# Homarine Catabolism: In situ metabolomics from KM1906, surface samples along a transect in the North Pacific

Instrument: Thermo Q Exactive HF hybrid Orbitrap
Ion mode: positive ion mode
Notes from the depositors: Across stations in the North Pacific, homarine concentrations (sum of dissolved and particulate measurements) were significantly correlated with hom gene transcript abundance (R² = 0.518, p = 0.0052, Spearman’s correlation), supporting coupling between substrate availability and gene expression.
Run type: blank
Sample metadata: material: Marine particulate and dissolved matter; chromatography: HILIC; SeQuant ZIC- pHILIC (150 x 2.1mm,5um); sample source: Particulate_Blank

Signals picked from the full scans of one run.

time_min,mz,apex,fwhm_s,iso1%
13.57,95.044,3.8e5,9,-
13.57,102.022,3.0e5,140,-
13.59,84.012,4.0e5,128,-
13.74,62.061,6.7e5,49,-
13.79,104.071,5.1e5,12,-
13.79,95.044,4.8e5,14,-
13.79,101.026,2.4e5,166,-
13.82,166.046,7.6e5,159,-
13.83,296.046,9.1e5,152,-
13.88,114.092,7.1e5,171,-
13.88,224.979,3.1e5,6,-
13.88,348.967,2.2e5,8,37
13.98,114.092,7.3e5,11,-
13.98,114.559,2.2e5,32,-
14.00,94.546,6.1e5,49,-
14.01,94.547,3.3e5,51,-
14.01,195.959,2.1e5,48,-
14.04,82.538,5.7e5,33,-
14.05,95.044,7.7e5,39,-
14.05,277.965,7.2e5,36,-
14.05,111.039,4.8e5,22,-
14.05,318.992,3.6e5,36,-
14.05,296.972,3.0e5,37,-
14.05,364.014,2.2e5,20,-
14.05,584.814,2.1e5,24,-
14.05,535.895,2.1e5,25,37
14.05,122.547,2.0e5,28,-
14.05,449.900,2.0e5,21,-
14.07,102.034,5.0e5,41,-
14.07,232.991,3.1e5,24,-
14.08,135.024,1.1e6,25,-
14.08,420.901,7.0e5,41,-
14.08,252.965,7.0e5,29,15
14.08,535.507,4.3e5,15,46
14.08,699.908,3.9e5,22,-
14.08,116.002,2.8e5,50,-
14.08,700.859,2.6e5,21,35
14.08,73.532,2.6e5,36,-
14.08,294.938,2.3e5,32,-
14.08,683.830,2.0e5,20,40
